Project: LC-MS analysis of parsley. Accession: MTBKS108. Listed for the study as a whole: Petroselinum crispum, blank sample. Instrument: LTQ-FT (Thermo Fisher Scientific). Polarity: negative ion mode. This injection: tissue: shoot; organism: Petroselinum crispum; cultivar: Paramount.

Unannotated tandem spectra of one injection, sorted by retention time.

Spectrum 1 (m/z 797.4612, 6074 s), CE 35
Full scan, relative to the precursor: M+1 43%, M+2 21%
#m/e	Int.
253.1816	0.75
275.2273	0.59
294.3588	0.29
398.4056	0.21
432.4406	0.28
467.1744	0.20
484.9764	0.47
486.2250	0.21
511.2667	0.67
513.5699	0.39
530.3520	0.38
565.5206	0.23
600.6061	0.63
622.9432	0.34
638.1993	0.21
667.6832	0.23
693.7795	0.26
751.5692	0.88
752.6231	1.00
754.8351	0.22
761.1011	0.79
779.9238	0.72

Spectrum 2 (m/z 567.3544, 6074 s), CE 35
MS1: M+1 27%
#m/e	Int.
290.9786	0.10
311.3728	0.23
364.1876	0.15
368.9819	0.18
381.4016	0.19
395.2917	0.10
450.4048	0.17
461.8719	0.14
487.9399	0.31
493.4190	0.14
495.4241	0.11
505.7192	0.23
507.3973	0.68
508.0250	0.23
509.6744	0.28
513.2034	0.12
520.8365	0.13
521.5040	0.38
523.2752	0.32
524.3353	0.21
549.4839	1.00
551.4688	0.42

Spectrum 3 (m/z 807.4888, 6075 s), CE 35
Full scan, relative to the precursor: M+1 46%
#m/e	Int.
478.1045	0.22
479.4595	0.31
485.4151	0.19
509.3788	0.20
511.4540	0.18
539.5276	0.17
545.0491	0.18
600.6050	0.22
653.4199	0.25
704.4875	0.21
705.2896	0.15
726.2806	0.19
745.2958	0.26
748.9803	0.43
761.6611	0.25
762.8278	1.00
763.6055	0.30
765.8208	0.30
780.3242	0.24
790.6322	0.40
791.9776	0.45
792.9159	0.26

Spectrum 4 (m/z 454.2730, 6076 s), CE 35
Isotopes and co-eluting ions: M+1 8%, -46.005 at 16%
#m/e	Int.
408.3767	1.00
435.3199	0.04
436.0212	0.04

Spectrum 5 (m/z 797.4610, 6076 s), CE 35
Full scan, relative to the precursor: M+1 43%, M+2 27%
#m/e	Int.
235.2360	0.22
249.2675	0.81
275.2035	0.53
293.1939	0.40
294.2538	0.21
454.4495	0.30
470.2605	0.23
485.0790	0.46
547.6434	0.25
611.9211	0.31
687.9735	0.26
694.4939	0.19
732.9350	0.26
736.6855	0.23
740.4384	0.35
751.6785	1.00
752.6403	0.32
753.8246	0.23
761.2519	0.29
762.1419	0.27
769.8016	0.32
780.7315	0.39

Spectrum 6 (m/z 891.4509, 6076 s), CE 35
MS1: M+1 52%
#m/e	Int.
476.8106	0.26
599.4609	0.19
604.5016	0.19
637.9003	1.00
639.4669	0.22
683.7358	0.24
727.7061	0.40
732.9714	0.19
744.0740	0.59
744.8831	0.69
745.8045	0.66
772.5836	0.39
773.8389	0.43
777.4731	0.31
802.2825	0.24
844.3947	0.92
847.5524	0.35
855.3679	0.24
873.0047	0.75
873.7447	0.54
874.6516	0.19
875.8470	0.28

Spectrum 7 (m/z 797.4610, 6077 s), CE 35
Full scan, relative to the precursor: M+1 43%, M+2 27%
#m/e	Int.
253.2831	0.29
293.1936	0.58
413.4179	0.15
455.0713	0.19
511.3008	0.29
529.2525	0.23
643.7060	0.24
655.5515	0.36
677.5126	0.18
701.6590	0.20
708.9910	0.20
715.0268	0.20
725.8869	0.20
737.5053	0.21
752.6498	0.82
753.5847	0.42
755.1847	1.00
755.9503	0.17
761.2283	0.31
763.4813	0.37
780.5804	0.53
781.5051	0.76

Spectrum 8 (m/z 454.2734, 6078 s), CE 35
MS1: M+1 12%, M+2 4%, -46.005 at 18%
#m/e	Int.
407.4043	0.08
408.3770	1.00
436.0402	0.04

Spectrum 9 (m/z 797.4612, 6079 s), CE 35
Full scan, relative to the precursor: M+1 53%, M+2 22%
#m/e	Int.
248.1380	0.13
249.2531	0.51
250.2694	0.12
253.1043	0.16
276.1007	0.12
357.2568	0.13
379.4308	0.09
462.7673	0.18
466.3812	0.10
534.4109	0.09
550.4623	0.08
624.5506	0.13
649.8494	0.10
718.1385	0.12
736.7850	0.13
747.7468	0.37
751.6085	1.00
752.6088	0.76
767.7308	0.09
773.5991	0.29
779.6902	0.32
780.3943	0.37

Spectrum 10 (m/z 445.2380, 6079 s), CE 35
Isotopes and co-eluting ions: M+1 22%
#m/e	Int.
169.1435	0.06
255.1790	0.05
323.1437	0.13
352.1611	0.06
353.2208	0.15
355.4200	0.06
377.2346	0.05
381.0533	1.00
382.6644	0.09
388.3333	0.42
399.2104	0.08
400.2545	0.12
401.4572	0.44
402.4680	0.09
403.4174	0.06
407.8501	0.22
409.3919	0.17
416.9627	0.11
427.3122	0.35
429.3543	0.07
437.3308	0.08
439.9126	0.08

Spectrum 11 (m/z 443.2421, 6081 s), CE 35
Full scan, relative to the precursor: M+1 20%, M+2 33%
#m/e	Int.
153.1957	0.06
171.1174	0.11
275.2906	0.11
353.3369	0.08
355.2732	0.12
365.3787	0.11
376.1709	0.08
381.0457	1.00
382.1555	0.21
385.3139	0.05
387.3580	0.19
389.3155	0.23
391.1308	0.09
398.4250	0.11
399.8045	0.15
401.4502	0.25
407.3454	0.30
408.4651	0.43
409.4928	0.11
426.2092	0.09
427.3598	0.73
430.3983	0.06

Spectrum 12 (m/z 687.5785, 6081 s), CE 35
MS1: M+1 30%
#m/e	Int.
299.2389	0.06
331.2026	0.09
343.3371	0.07
357.1245	0.06
375.0882	0.25
641.7429	1.00
643.2768	0.15
643.8770	0.06
655.3660	0.14
669.4003	0.25

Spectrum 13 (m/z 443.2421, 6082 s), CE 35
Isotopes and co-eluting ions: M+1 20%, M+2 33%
#m/e	Int.
149.9138	0.12
151.9103	0.10
190.9870	0.11
246.1148	0.09
278.3246	0.25
285.1443	0.18
294.0392	0.11
323.6718	0.15
349.3294	0.11
371.3198	0.21
381.3565	0.27
383.2627	0.09
387.4253	0.63
388.4361	1.00
389.3471	0.50
400.0468	0.64
401.2014	0.24
408.4348	0.26
425.4619	0.69
426.4045	0.73
437.2034	0.15
439.1764	0.10

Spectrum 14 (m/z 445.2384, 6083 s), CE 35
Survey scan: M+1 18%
#m/e	Int.
169.1806	0.14
269.1776	0.05
275.2911	0.16
296.9673	0.09
337.2858	0.06
338.2816	0.09
353.1982	0.15
365.4464	0.07
381.1328	1.00
387.2829	0.10
389.3468	0.28
391.4389	0.05
398.6836	0.06
399.3604	0.10
400.2757	0.13
401.3303	0.53
407.3126	0.07
408.0362	0.20
409.4032	0.25
417.3575	0.07
427.1580	0.32
429.3123	0.16

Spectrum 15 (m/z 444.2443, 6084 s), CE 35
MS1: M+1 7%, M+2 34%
#m/e	Int.
134.9810	0.11
206.8401	0.10
233.1288	0.10
331.2900	0.14
333.1845	0.25
349.3662	0.11
354.3532	0.25
358.2812	0.13
361.1733	0.15
370.8536	0.23
381.4454	0.11
383.3975	0.12
387.3284	0.85
388.4291	0.65
399.3074	0.27
400.4582	0.32
407.3396	0.38
408.4921	0.19
425.3167	1.00
426.5153	0.25
437.2607	0.21
440.4980	0.10

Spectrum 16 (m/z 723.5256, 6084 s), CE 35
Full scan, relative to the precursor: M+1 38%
#m/e	Int.
297.3008	0.17
387.4753	1.00
409.8672	0.11
429.3011	0.17
433.2789	0.12
518.8498	0.12
613.0977	0.22
635.6312	0.15
643.3304	0.24
646.6985	0.29
653.4780	0.19
663.9711	0.23
677.0437	0.28
677.7668	0.32
679.1729	0.89
686.8997	0.25
687.6945	0.15
695.3440	0.11
704.6389	0.44
705.5547	0.94
706.4456	0.16
707.4948	0.14

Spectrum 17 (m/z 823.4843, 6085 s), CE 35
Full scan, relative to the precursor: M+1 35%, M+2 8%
#m/e	Int.
541.4650	0.08
564.4809	0.08
608.4427	0.13
621.4340	0.11
626.5928	0.08
639.1865	0.07
649.5616	0.08
667.1970	0.08
734.7239	0.08
759.3950	0.07
763.0144	0.14
776.7958	0.19
777.5873	0.42
779.5919	0.16
781.0025	0.10
784.5189	0.08
786.6019	1.00
787.7018	0.47
788.8148	0.10
790.5642	0.07
804.4470	0.16
805.6203	0.45

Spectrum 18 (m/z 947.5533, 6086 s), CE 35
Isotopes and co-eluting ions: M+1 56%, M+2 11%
#m/e	Int.
487.2833	0.05
505.3171	0.10
515.5073	0.05
533.5170	0.11
783.4058	0.04
801.5415	1.00

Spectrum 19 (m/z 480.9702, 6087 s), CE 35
#m/e	Int.
169.0158	0.42
219.0690	0.49
229.0975	0.22
281.0773	0.85
282.1182	0.14
283.2346	0.19
297.8172	0.13
330.9771	1.00
362.3509	0.11
393.1753	0.12
419.4271	0.16
423.7118	0.11
434.4716	0.88
435.4331	0.34
436.2045	0.08
437.3000	0.21
444.9768	0.15
449.1866	0.31
450.3883	0.14
462.3452	0.12
463.3056	0.96
464.6618	0.13

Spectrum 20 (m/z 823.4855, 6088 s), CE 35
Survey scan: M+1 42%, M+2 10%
#m/e	Int.
277.2271	0.11
289.3390	0.10
369.3505	0.11
393.1446	0.13
479.2853	0.12
606.5815	0.30
632.7322	0.13
669.3397	0.11
697.8779	0.13
722.5938	0.21
723.5942	0.17
749.3840	0.22
759.5156	0.22
776.7904	0.68
777.5535	0.56
778.9371	0.32
786.5861	1.00
787.6202	0.61
788.7596	0.10
804.5898	0.65
805.5190	0.46
806.5042	0.18

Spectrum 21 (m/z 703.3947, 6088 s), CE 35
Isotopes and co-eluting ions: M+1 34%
#m/e	Int.
319.0289	0.04
373.1452	0.28
391.0870	0.05
447.3439	0.04
448.3442	0.06
609.6227	0.07
653.4484	0.06
659.6759	0.07
671.3926	0.05
684.6627	0.20
685.4545	1.00
686.6837	0.13
687.7073	0.12

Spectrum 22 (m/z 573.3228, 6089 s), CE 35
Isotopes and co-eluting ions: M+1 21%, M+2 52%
#m/e	Int.
519.4572	1.00
529.3642	0.05
555.6398	0.06

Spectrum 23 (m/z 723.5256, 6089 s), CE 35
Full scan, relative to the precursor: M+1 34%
#m/e	Int.
253.1924	0.42
261.1690	0.14
315.3060	0.25
337.1412	0.20
339.3098	0.12
369.3113	0.15
387.3364	0.81
397.4592	0.14
413.2875	0.19
491.5492	0.13
607.7306	0.13
634.5793	0.19
651.4583	0.34
655.5800	0.13
669.9720	0.65
677.3813	0.41
678.8564	0.84
679.6142	0.19
685.6503	0.25
695.5124	0.17
704.6960	0.61
705.6285	1.00

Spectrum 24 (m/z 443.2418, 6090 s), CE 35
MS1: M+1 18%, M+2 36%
#m/e	Int.
151.1142	0.08
253.3196	0.12
259.1162	0.08
275.0103	0.10
293.0860	0.20
326.7241	0.11
335.2964	0.14
353.3934	0.61
355.4349	0.09
366.7917	0.15
381.3633	0.23
387.3628	0.87
388.4145	0.10
389.4314	0.27
398.3376	0.17
399.1349	0.63
399.7395	0.09
400.3938	0.10
407.4471	1.00
414.2832	0.12
424.7282	0.73
437.3554	0.08

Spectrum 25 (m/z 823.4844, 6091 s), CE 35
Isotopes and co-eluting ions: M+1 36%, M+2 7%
#m/e	Int.
289.2180	0.08
435.3075	0.06
487.4034	0.09
525.4632	0.06
547.3063	0.06
564.8300	0.06
582.2004	0.09
583.3135	0.10
585.3365	0.07
655.0339	0.07
759.2411	0.20
763.2660	0.12
771.9338	0.07
773.2314	0.11
777.3317	0.65
778.5357	0.14
779.3063	0.12
786.6439	1.00
787.6644	0.64
804.6884	0.33
805.5805	0.43
806.4959	0.06

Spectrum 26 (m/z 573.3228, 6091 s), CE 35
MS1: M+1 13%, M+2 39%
#m/e	Int.
519.5219	1.00
529.1551	0.05
555.4832	0.04

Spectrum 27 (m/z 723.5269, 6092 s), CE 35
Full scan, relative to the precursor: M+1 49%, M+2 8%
#m/e	Int.
256.3018	0.34
271.0748	0.24
277.3168	0.35
311.1818	0.43
339.3720	0.37
387.4265	0.98
409.2833	0.30
443.1756	0.22
501.2672	0.28
577.2281	0.57
599.2233	0.28
607.2906	0.24
647.3936	0.35
651.6415	0.75
665.9985	0.22
667.4238	0.54
676.9726	0.33
678.8927	0.78
687.1658	0.22
704.8948	0.59
705.4969	1.00
706.0977	0.24

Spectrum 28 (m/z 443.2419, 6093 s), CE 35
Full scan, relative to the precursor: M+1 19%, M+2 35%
#m/e	Int.
160.1300	0.07
201.1198	0.09
235.1550	0.09
267.2063	0.07
271.3288	0.11
327.3845	0.15
335.2887	0.10
353.3016	0.22
355.2908	0.17
365.1790	0.07
369.2863	0.07
380.2004	0.23
383.4217	0.14
387.4423	0.42
388.3186	0.11
389.2883	0.40
397.2192	0.12
398.1850	0.16
399.4375	0.90
407.4218	1.00
424.6563	0.64
427.6852	0.24

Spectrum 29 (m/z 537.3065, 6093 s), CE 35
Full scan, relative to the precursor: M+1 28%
#m/e	Int.
267.1176	0.09
283.0133	0.08
289.1110	0.07
335.2018	0.06
339.1010	0.08
341.3519	0.06
355.3849	0.15
391.4594	0.21
399.3041	0.13
411.1617	0.10
445.4974	0.08
469.4155	0.06
475.4437	0.08
477.5699	0.20
479.4289	0.12
492.8216	0.10
493.5717	0.38
494.7908	0.13
501.6716	0.11
519.4352	0.79
521.4329	1.00
522.3718	0.25

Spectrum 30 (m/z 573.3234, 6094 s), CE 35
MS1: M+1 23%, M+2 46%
#m/e	Int.
519.5041	1.00
555.5436	0.05
